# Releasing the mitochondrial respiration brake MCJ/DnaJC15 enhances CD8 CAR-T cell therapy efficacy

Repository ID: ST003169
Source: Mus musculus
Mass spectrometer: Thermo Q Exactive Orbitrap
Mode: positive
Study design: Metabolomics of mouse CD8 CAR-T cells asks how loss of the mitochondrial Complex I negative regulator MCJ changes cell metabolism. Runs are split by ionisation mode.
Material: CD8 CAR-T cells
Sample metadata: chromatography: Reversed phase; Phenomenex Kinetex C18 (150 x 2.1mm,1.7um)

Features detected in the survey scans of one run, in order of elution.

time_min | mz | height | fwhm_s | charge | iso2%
1.83 | 128.071 | 5.3e4 | 5 | - | -
1.83 | 259.152 | 1.0e6 | 2 | 1 | -
1.83 | 94.045 | 7.5e5 | 12 | - | -
1.83 | 115.964 | 7.3e5 | 10 | - | -
1.83 | 237.170 | 7.1e5 | 2 | 1 | -
1.83 | 110.522 | 2.7e5 | 4 | - | -
1.83 | 182.190 | 2.2e5 | 2 | - | -
1.83 | 740.822 | 1.7e5 | 4 | - | -
1.83 | 218.211 | 1.7e5 | 2 | - | -
1.83 | 214.196 | 1.6e5 | 3 | 3 | -
1.83 | 578.375 | 1.2e5 | 2 | - | -
1.83 | 113.096 | 1.0e5 | 3 | - | -
1.83 | 211.169 | 1.0e5 | 2 | - | -
1.83 | 267.120 | 9.0e4 | 4 | - | -
1.83 | 273.131 | 8.7e4 | 4 | - | -
1.83 | 178.991 | 7.6e4 | 12 | - | -
1.83 | 282.227 | 6.4e4 | 2 | - | -
1.83 | 666.428 | 6.3e4 | 2 | - | -
1.83 | 599.549 | 5.7e4 | 2 | - | -
1.83 | 78.999 | 5.7e4 | 8 | - | -
1.83 | 94.547 | 5.0e4 | 9 | - | -
1.84 | 200.521 | 9.2e5 | 3 | 3 | -
1.84 | 213.142 | 3.5e5 | 3 | - | -
1.84 | 346.259 | 1.5e5 | 2 | - | -
1.84 | 386.257 | 1.0e5 | 2 | - | -
1.84 | 163.146 | 6.7e4 | 2 | - | -
1.84 | 295.115 | 6.5e4 | 2 | - | -
1.84 | 377.743 | 6.1e4 | 2 | - | -
1.84 | 184.485 | 6.0e4 | 2 | - | -
1.84 | 113.519 | 6.0e4 | 2 | - | -
1.84 | 257.136 | 5.9e4 | 2 | - | -
1.84 | 355.730 | 4.9e4 | 2 | - | -
1.84 | 281.196 | 4.7e4 | 2 | - | -
1.84 | 281.136 | 4.7e4 | 4 | - | -
1.84 | 300.278 | 7.7e5 | 3 | 2 | -
1.84 | 91.505 | 6.5e5 | 12 | - | -
1.84 | 183.102 | 2.2e5 | 4 | - | -
1.84 | 171.099 | 1.5e5 | 2 | - | -
1.84 | 345.227 | 1.5e5 | 3 | - | -
1.84 | 430.283 | 9.5e4 | 2 | - | -
1.84 | 408.270 | 7.3e4 | 2 | - | -
1.84 | 421.770 | 6.2e4 | 2 | - | -
1.84 | 351.226 | 5.7e4 | 2 | - | -
1.84 | 125.060 | 5.5e4 | 5 | - | -
1.84 | 244.215 | 2.3e5 | 3 | - | -
1.84 | 385.220 | 2.0e5 | 4 | - | -
1.84 | 119.528 | 1.4e5 | 12 | - | -
1.84 | 474.309 | 9.7e4 | 2 | - | -
1.84 | 452.296 | 9.4e4 | 2 | - | -
1.84 | 443.783 | 9.0e4 | 2 | - | -
1.84 | 496.323 | 8.9e4 | 2 | - | -
1.84 | 465.796 | 8.2e4 | 2 | - | -
1.84 | 482.142 | 8.1e4 | 2 | - | -
1.84 | 341.244 | 7.9e4 | 2 | - | -
1.84 | 304.158 | 7.4e4 | 2 | - | -
1.84 | 487.809 | 6.1e4 | 2 | - | -
1.84 | 160.984 | 6.0e4 | 9 | - | -
1.84 | 518.837 | 4.9e4 | 2 | - | -
1.85 | 245.136 | 1.1e6 | 2 | 1 | -
1.85 | 223.154 | 6.3e5 | 2 | 1 | -
1.85 | 268.212 | 3.7e5 | 3 | - | -
1.85 | 102.536 | 2.3e5 | 10 | - | -
1.85 | 174.957 | 1.9e5 | 8 | - | -
1.85 | 227.128 | 1.9e5 | 3 | - | -
1.85 | 229.105 | 1.4e5 | 5 | - | -
1.85 | 249.110 | 1.2e5 | 2 | - | -
1.85 | 91.006 | 9.1e4 | 7 | - | -
1.85 | 540.349 | 8.9e4 | 2 | - | -
1.85 | 562.362 | 8.1e4 | 1 | - | -
1.85 | 103.076 | 7.3e4 | 2 | - | -
1.85 | 606.389 | 7.1e4 | 2 | - | -
1.85 | 176.952 | 6.6e4 | 7 | - | -
1.85 | 185.989 | 6.5e4 | 9 | - | -
1.85 | 283.115 | 6.4e4 | 2 | - | -
1.85 | 255.120 | 5.7e4 | 3 | - | -
1.85 | 223.988 | 3.6e5 | 25 | - | -
1.85 | 331.205 | 2.4e5 | 2 | 1 | -
1.85 | 257.168 | 1.6e5 | 3 | - | -
1.85 | 172.956 | 1.3e5 | 8 | - | -
1.85 | 76.039 | 9.3e4 | 12 | - | -
1.85 | 184.133 | 7.9e4 | 3 | - | -
1.85 | 293.084 | 6.3e4 | 2 | - | -
1.85 | 119.957 | 5.8e4 | 6 | - | -
1.85 | 127.075 | 5.0e4 | 3 | - | -
1.85 | 104.031 | 4.6e4 | 6 | - | -
1.85 | 101.012 | 4.5e4 | 2 | - | -
1.86 | 284.207 | 7.3e5 | 2 | 1 | -
1.86 | 289.162 | 1.9e5 | 2 | - | -
1.86 | 267.180 | 1.1e5 | 2 | - | -
1.86 | 488.322 | 8.5e4 | 2 | - | -
1.86 | 219.092 | 8.3e4 | 2 | - | -
1.86 | 584.375 | 7.6e4 | 2 | - | -
1.86 | 341.157 | 6.8e4 | 5 | - | -
1.86 | 133.975 | 6.5e4 | 8 | - | -
1.86 | 247.154 | 6.4e4 | 2 | - | -
1.86 | 145.954 | 6.0e4 | 6 | - | -
1.86 | 217.191 | 4.6e4 | 2 | - | -
1.86 | 172.133 | 6.5e5 | 3 | 1 | -
1.86 | 113.017 | 6.1e5 | 12 | - | -
1.86 | 194.115 | 5.9e5 | 2 | 1 | -
